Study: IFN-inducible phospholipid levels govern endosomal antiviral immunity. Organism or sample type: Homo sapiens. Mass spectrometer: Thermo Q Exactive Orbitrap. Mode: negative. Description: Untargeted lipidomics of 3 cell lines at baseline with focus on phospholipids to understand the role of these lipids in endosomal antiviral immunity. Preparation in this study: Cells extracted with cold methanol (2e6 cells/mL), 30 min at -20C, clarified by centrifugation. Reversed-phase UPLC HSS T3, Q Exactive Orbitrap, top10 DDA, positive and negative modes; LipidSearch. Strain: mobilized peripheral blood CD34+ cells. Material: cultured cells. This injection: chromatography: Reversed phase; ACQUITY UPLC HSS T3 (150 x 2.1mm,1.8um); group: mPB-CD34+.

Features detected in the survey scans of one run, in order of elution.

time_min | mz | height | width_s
0.12 | 186.113 | 3.7e3 | 7
0.13 | 255.247 | 5.3e3 | 3
0.13 | 226.190 | 3.8e3 | 10
0.14 | 153.103 | 3.2e4 | 8
0.14 | 1265.983 | 4.6e3 | 3
0.14 | 226.145 | 3.9e3 | 22
0.15 | 233.155 | 2.0e4 | 10
0.15 | 250.146 | 7.1e3 | 10
0.15 | 165.055 | 3.7e3 | 7
0.17 | 295.265 | 5.2e3 | 49
0.17 | 160.976 | 8.3e3 | 17
0.17 | 384.178 | 4.7e3 | 14
0.17 | 270.944 | 3.9e3 | 9
0.17 | 210.849 | 3.8e3 | 8
0.17 | 227.141 | 3.7e3 | 11
0.18 | 187.062 | 3.9e3 | 17
0.18 | 255.223 | 3.8e3 | 9
0.19 | 256.121 | 4.0e3 | 13
0.19 | 237.136 | 3.9e3 | 7
0.20 | 150.001 | 1.7e4 | 26
0.21 | 255.247 | 5.9e3 | 8
0.23 | 273.136 | 3.8e3 | 5
0.25 | 212.130 | 4.1e3 | 49
0.27 | 269.177 | 5.1e3 | 48
0.27 | 287.152 | 4.1e3 | 4
0.27 | 366.995 | 3.7e3 | 12
0.28 | 153.103 | 2.9e4 | 8
0.28 | 301.168 | 5.1e3 | 15
0.28 | 165.078 | 3.9e3 | 12
0.28 | 196.098 | 3.8e3 | 10
0.28 | 256.201 | 4.5e3 | 29
0.28 | 190.986 | 3.8e3 | 12
0.29 | 222.961 | 4.5e3 | 14
0.29 | 232.062 | 3.9e3 | 5
0.30 | 214.906 | 4.7e3 | 13
0.30 | 285.208 | 4.0e3 | 17
0.30 | 171.027 | 3.9e3 | 26
0.32 | 384.968 | 4.8e3 | 46
0.32 | 248.081 | 4.8e3 | 11
0.32 | 268.943 | 4.3e3 | 23
0.33 | 260.964 | 3.8e3 | 8
0.34 | 265.218 | 4.2e3 | 18
0.34 | 1465.970 | 4.5e3 | 11
0.34 | 205.098 | 4.5e3 | 19
0.34 | 258.914 | 3.9e3 | 8
0.34 | 237.975 | 3.9e3 | 5
0.36 | 213.125 | 4.6e3 | 36
0.36 | 153.103 | 3.0e4 | 10
0.36 | 255.223 | 4.2e3 | 5
0.36 | 206.130 | 4.2e3 | 10
0.36 | 237.125 | 3.7e3 | 13
0.37 | 253.145 | 5.6e3 | 44
0.37 | 255.247 | 5.5e3 | 5
0.37 | 205.073 | 4.4e3 | 6
0.37 | 262.926 | 4.2e3 | 43
0.38 | 160.976 | 5.7e3 | 7
0.38 | 180.103 | 4.3e3 | 27
0.38 | 328.986 | 3.9e3 | 16
0.38 | 209.850 | 3.9e3 | 8
0.39 | 160.088 | 3.7e3 | 20
0.41 | 181.947 | 4.8e3 | 26
0.41 | 294.147 | 3.8e3 | 6
0.41 | 223.109 | 3.8e3 | 16
0.41 | 222.089 | 3.7e3 | 8
0.42 | 211.098 | 4.1e3 | 39
0.42 | 228.169 | 4.0e3 | 25
0.43 | 186.113 | 5.1e3 | 40
0.43 | 370.924 | 4.5e3 | 19
0.43 | 178.966 | 4.1e3 | 46
0.43 | 194.938 | 3.8e3 | 16
0.46 | 1380.995 | 4.5e3 | 14
0.47 | 232.110 | 4.3e3 | 20
0.47 | 200.955 | 3.9e3 | 8
0.48 | 218.094 | 4.3e3 | 48
0.48 | 172.062 | 4.2e3 | 9
0.48 | 200.137 | 4.2e3 | 7
0.48 | 151.070 | 3.7e3 | 24
0.48 | 195.103 | 3.7e3 | 5
0.48 | 195.078 | 4.4e3 | 30
0.48 | 228.161 | 3.9e3 | 11
0.49 | 246.126 | 4.8e3 | 23
0.49 | 242.185 | 4.7e3 | 34
0.49 | 204.971 | 4.3e3 | 24
0.49 | 308.163 | 4.2e3 | 5
0.50 | 1265.984 | 4.0e3 | 8
0.50 | 257.213 | 3.9e3 | 10
0.50 | 153.103 | 3.3e4 | 2
0.50 | 214.906 | 3.7e3 | 8
0.51 | 238.157 | 3.8e3 | 20
0.51 | 369.160 | 3.9e3 | 27
0.52 | 458.922 | 4.3e3 | 16
0.52 | 322.969 | 4.2e3 | 33
0.53 | 175.087 | 4.7e3 | 36
0.53 | 182.857 | 4.3e3 | 30
0.53 | 209.155 | 4.2e3 | 29
0.53 | 1281.001 | 4.1e3 | 6
0.54 | 161.083 | 5.2e3 | 33
0.54 | 273.137 | 4.7e3 | 9
0.54 | 268.193 | 4.5e3 | 18
0.54 | 236.888 | 4.1e3 | 7
